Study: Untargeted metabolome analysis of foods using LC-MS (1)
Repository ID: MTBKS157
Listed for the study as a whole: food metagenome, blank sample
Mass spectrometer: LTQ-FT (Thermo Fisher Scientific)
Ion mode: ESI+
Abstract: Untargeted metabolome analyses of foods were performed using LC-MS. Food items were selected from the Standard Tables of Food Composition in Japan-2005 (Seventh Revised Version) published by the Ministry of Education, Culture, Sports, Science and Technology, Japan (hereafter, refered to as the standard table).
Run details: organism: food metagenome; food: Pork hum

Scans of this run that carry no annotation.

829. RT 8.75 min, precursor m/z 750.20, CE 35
418.745 <999>

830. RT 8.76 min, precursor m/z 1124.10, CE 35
691.753 <999>
532.067 <928>
845.994 <531>
891.851 <219>

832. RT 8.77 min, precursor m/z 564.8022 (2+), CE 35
465.617 <999>
556.578 <947>
929.698 <463>
456.808 <297>
912.540 <157>
930.606 <132>
704.430 <126>
913.588 <123>
547.821 <107>
576.504 <75>
448.289 <72>
538.907 <72>
508.245 <68>
498.903 <56>
813.399 <51>
530.742 <49>

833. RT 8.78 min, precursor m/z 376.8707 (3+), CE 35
465.546 <999>
456.967 <360>
365.493 <219>
466.444 <85>
199.965 <68>
508.129 <63>
183.078 <59>
499.057 <46>
458.056 <41>

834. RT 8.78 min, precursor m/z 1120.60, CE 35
315.185 <999>
598.000 <208>
832.722 <128>

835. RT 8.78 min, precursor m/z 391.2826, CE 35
280.044 <999>
278.895 <803>
149.919 <778>
353.657 <736>
149.027 <709>
385.279 <417>
311.689 <361>
166.811 <357>
342.956 <296>
364.987 <263>
316.314 <259>
380.176 <232>
325.699 <228>
346.678 <183>
345.723 <151>
356.435 <99>
227.936 <66>
350.739 <59>

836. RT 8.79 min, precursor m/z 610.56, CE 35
584.763 <999>
574.200 <963>
592.264 <924>
563.758 <697>
355.314 <600>
585.539 <458>
602.027 <320>
586.316 <134>
267.917 <111>

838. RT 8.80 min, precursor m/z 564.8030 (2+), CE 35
465.556 <999>
556.339 <565>
929.646 <420>
456.771 <332>
557.010 <255>
547.649 <227>
930.628 <202>
912.461 <142>
508.333 <105>
539.137 <96>
457.427 <73>
913.588 <73>
470.607 <69>
797.856 <61>
740.314 <46>
814.223 <42>

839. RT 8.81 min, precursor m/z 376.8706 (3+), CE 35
465.546 <999>
456.970 <345>
365.274 <121>
466.496 <104>
365.906 <82>
199.969 <74>
508.092 <58>
183.052 <47>

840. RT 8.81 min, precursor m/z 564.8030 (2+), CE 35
465.514 <999>
556.343 <660>
557.111 <498>
929.658 <340>
930.550 <171>
456.845 <147>
547.540 <130>
912.657 <111>
470.868 <103>
508.324 <87>
457.586 <79>
913.720 <55>
931.708 <47>
929.000 <44>
520.751 <42>
499.065 <41>

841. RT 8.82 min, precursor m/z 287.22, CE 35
281.146 <999>
269.163 <439>
210.975 <435>
271.135 <402>
266.827 <340>
275.227 <219>
199.137 <181>
245.944 <180>
251.202 <154>
230.261 <150>
225.191 <130>
222.088 <105>
109.923 <103>
239.834 <96>
243.299 <90>
244.269 <82>
191.197 <82>
131.038 <76>

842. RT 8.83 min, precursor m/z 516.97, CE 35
453.539 <999>
481.123 <928>
425.033 <725>
498.814 <642>
475.720 <583>

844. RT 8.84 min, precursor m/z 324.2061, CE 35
268.130 <999>

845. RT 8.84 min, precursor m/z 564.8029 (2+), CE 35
556.532 <999>
465.544 <981>
929.569 <534>
456.991 <433>
912.477 <196>
930.646 <179>
547.370 <175>
508.066 <123>
913.589 <60>
704.599 <51>
539.608 <43>

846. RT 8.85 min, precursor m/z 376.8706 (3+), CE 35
465.510 <999>
456.977 <378>
365.465 <148>
466.496 <102>
199.962 <70>
499.016 <56>
182.973 <46>

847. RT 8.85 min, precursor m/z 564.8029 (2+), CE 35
465.488 <999>
556.418 <855>
929.532 <400>
557.097 <304>
930.556 <215>
456.745 <160>
457.351 <134>
912.619 <128>
913.636 <115>
199.982 <92>
547.788 <89>
931.600 <87>
508.022 <71>
740.589 <66>
509.168 <65>
499.171 <64>
466.510 <63>
470.791 <62>

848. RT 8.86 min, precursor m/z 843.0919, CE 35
767.364 <999>
726.496 <191>

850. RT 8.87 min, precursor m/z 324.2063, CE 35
268.169 <999>

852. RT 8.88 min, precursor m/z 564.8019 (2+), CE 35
556.644 <999>
465.603 <853>
929.558 <434>
456.805 <247>
547.518 <230>
457.434 <172>
930.706 <135>
931.620 <124>
466.346 <117>
912.516 <115>
557.424 <101>
507.975 <86>
558.273 <66>
913.524 <64>
535.245 <60>
542.391 <54>
200.097 <54>
815.459 <44>

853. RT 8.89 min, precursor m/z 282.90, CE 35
260.828 <999>
274.332 <758>
269.800 <487>
256.277 <177>
200.108 <166>
183.015 <90>
258.316 <81>
241.820 <78>
270.786 <54>

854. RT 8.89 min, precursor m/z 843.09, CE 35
825.035 <999>
411.559 <802>
325.957 <323>
554.966 <305>

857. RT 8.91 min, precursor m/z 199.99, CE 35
158.812 <999>
191.156 <192>
194.178 <146>

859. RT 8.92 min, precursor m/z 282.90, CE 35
260.782 <999>
269.830 <286>
265.308 <232>
199.944 <202>
183.069 <94>
256.276 <77>
262.786 <63>

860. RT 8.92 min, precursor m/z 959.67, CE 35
915.567 <999>
912.921 <424>

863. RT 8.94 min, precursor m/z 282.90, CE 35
260.913 <999>
274.164 <648>
269.841 <548>
267.329 <337>
200.014 <230>
262.839 <207>
265.146 <160>
241.825 <84>
183.015 <72>

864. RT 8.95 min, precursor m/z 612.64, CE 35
596.693 <999>
589.254 <628>
594.038 <367>
602.839 <312>
397.876 <298>
430.902 <181>
269.032 <179>
576.021 <146>
514.408 <128>
354.928 <57>
570.652 <54>
515.456 <43>

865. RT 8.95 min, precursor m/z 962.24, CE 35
898.877 <999>
712.950 <981>
935.774 <618>
750.436 <484>
911.313 <254>
713.921 <183>

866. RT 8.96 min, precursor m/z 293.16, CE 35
286.775 <999>
284.172 <738>
275.287 <683>
237.280 <644>
282.757 <521>
270.902 <391>
270.081 <291>
257.205 <277>
285.077 <265>
180.971 <207>
248.931 <197>
234.141 <172>
279.127 <153>
250.859 <151>
210.141 <148>
273.882 <143>
247.001 <140>
263.912 <121>

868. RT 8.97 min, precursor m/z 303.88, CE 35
262.792 <999>
280.817 <210>
175.105 <125>
285.095 <66>
292.120 <59>
218.885 <48>

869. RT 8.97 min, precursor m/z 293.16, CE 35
286.770 <999>
275.019 <432>
251.881 <396>
247.001 <394>
269.909 <372>
282.287 <284>
234.043 <205>
211.185 <142>
252.786 <131>
271.056 <87>
237.044 <86>
261.207 <85>
284.821 <63>

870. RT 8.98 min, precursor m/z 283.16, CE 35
260.851 <999>
269.839 <557>
265.241 <383>
267.301 <272>
200.067 <237>
277.296 <152>
183.050 <122>
241.819 <103>
258.214 <97>
271.792 <74>
262.898 <59>
268.003 <53>

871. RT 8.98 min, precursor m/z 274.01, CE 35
264.889 <999>
267.723 <255>
256.304 <251>
266.011 <54>
255.044 <46>

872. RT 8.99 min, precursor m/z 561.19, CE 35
542.793 <999>
519.974 <719>
381.796 <703>
525.012 <693>
543.940 <615>
510.856 <571>
548.938 <455>
417.328 <395>
512.952 <227>
384.410 <124>
514.835 <79>

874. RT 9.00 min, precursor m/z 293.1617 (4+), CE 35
257.144 <999>
287.011 <972>
275.203 <780>
180.838 <386>
233.014 <379>
255.184 <363>
464.441 <343>
278.697 <335>
348.712 <281>
358.276 <226>
237.121 <143>
234.111 <138>
200.017 <119>
244.799 <113>
284.688 <99>
221.162 <91>
281.875 <86>
252.856 <80>

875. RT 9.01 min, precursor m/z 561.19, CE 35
521.643 <999>
552.668 <895>
530.802 <297>
516.799 <170>
242.104 <101>

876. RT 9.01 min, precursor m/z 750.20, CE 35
349.572 <999>
670.988 <188>

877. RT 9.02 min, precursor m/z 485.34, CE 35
357.344 <999>
386.409 <385>
426.403 <321>
280.256 <232>
425.388 <199>
413.093 <109>
403.167 <89>
419.489 <87>
343.285 <87>
474.262 <71>
471.451 <61>
240.131 <60>
229.232 <60>
430.771 <58>
325.359 <55>
211.172 <49>
470.143 <44>
462.168 <43>

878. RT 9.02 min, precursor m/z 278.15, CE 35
266.912 <999>
270.138 <68>
254.843 <51>

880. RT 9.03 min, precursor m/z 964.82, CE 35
913.238 <999>
761.195 <749>

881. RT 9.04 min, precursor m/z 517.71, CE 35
417.427 <999>
475.260 <898>
497.329 <557>
454.095 <355>
344.323 <345>
500.143 <272>
472.294 <76>
186.965 <72>

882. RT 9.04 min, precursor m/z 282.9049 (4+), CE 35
371.464 <999>
457.014 <526>
260.907 <387>
310.695 <272>
338.959 <250>
269.905 <229>
305.029 <180>
347.513 <163>
274.420 <136>
267.362 <101>
265.342 <99>
339.560 <76>
200.042 <74>
399.415 <62>
359.713 <60>
262.961 <56>
183.096 <55>
332.905 <52>

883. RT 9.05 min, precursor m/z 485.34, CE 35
357.411 <999>
386.435 <278>
476.266 <136>
339.368 <126>
413.407 <85>
225.924 <76>
473.285 <75>
280.175 <65>
455.307 <64>
409.342 <61>
215.138 <49>
426.503 <40>

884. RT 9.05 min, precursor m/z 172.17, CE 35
130.845 <999>
153.935 <94>
84.022 <86>
125.993 <53>

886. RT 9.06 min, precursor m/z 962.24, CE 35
900.827 <999>
682.716 <706>
658.478 <452>

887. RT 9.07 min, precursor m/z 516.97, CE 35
499.513 <999>
470.929 <752>
473.220 <600>
505.115 <496>
495.903 <462>
467.815 <327>
387.000 <309>
455.385 <296>
459.344 <217>
357.898 <209>
439.007 <174>
482.137 <138>
418.336 <100>
480.356 <81>
500.489 <66>
183.031 <58>
509.308 <46>

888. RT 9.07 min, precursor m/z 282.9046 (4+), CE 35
371.496 <999>
457.066 <450>
339.156 <334>
260.820 <280>
310.728 <181>
274.248 <165>
269.729 <146>
267.442 <87>
265.090 <81>
457.936 <75>
359.810 <73>
304.966 <66>
263.021 <63>
200.144 <60>
333.139 <58>
347.756 <56>
356.072 <52>
241.977 <50>

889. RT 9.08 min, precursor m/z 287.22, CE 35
269.261 <999>
245.895 <856>
270.041 <277>
270.995 <260>
236.903 <246>
199.005 <228>
262.120 <217>
281.765 <182>
264.111 <160>
276.176 <154>
225.012 <137>
259.298 <126>
271.751 <116>
162.949 <112>
125.041 <102>
251.214 <94>
174.876 <92>
280.132 <80>

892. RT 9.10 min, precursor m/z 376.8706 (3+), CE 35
465.526 <999>
456.981 <284>
365.474 <165>
200.051 <71>
183.028 <48>

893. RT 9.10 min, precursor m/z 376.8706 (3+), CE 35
465.522 <999>
457.000 <338>
365.574 <252>
466.485 <78>
199.977 <62>
507.956 <54>
359.761 <45>

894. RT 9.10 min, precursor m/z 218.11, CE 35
210.193 <999>
200.760 <483>
200.060 <134>
192.050 <54>
110.128 <48>
174.003 <46>
180.129 <44>
176.849 <42>
203.104 <41>

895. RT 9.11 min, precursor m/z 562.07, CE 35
544.390 <999>
553.705 <886>
543.372 <553>
433.192 <523>
513.109 <514>
525.121 <411>
454.432 <388>
514.511 <287>
397.104 <286>
446.957 <214>
303.245 <210>

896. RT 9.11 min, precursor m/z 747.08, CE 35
728.971 <999>
717.210 <754>
395.757 <516>
521.466 <463>

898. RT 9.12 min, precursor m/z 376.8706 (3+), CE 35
465.527 <999>
456.812 <309>
365.420 <183>
457.425 <137>
200.056 <68>
182.931 <47>
499.101 <47>
359.778 <43>

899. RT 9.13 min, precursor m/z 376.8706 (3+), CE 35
465.527 <999>
456.978 <395>
365.563 <211>
200.052 <76>
466.415 <72>
183.035 <59>
359.745 <47>
508.109 <46>
499.105 <45>

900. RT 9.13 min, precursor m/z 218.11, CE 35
210.188 <999>
201.213 <166>
199.910 <92>
180.108 <64>
181.162 <48>

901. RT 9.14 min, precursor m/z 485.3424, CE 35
357.388 <999>
339.287 <413>
440.444 <396>
449.048 <365>
386.440 <231>
426.287 <216>
462.051 <212>
298.354 <201>
425.162 <179>
450.336 <102>
372.994 <89>
325.137 <61>
229.151 <54>
280.256 <49>

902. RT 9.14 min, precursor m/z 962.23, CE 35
944.451 <999>

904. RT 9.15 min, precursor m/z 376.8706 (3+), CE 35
465.520 <999>
456.812 <249>
365.442 <208>
457.512 <106>
200.019 <57>
508.049 <56>
359.811 <44>
183.057 <42>

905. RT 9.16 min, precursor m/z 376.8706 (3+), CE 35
465.527 <999>
456.979 <386>
365.443 <163>
466.426 <103>
200.034 <85>
508.113 <73>
183.038 <49>
359.682 <47>
498.963 <46>

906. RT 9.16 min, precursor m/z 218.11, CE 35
195.218 <999>
110.125 <201>
192.147 <191>
180.013 <142>
156.000 <121>
181.132 <102>
129.127 <76>
177.075 <64>
171.892 <46>
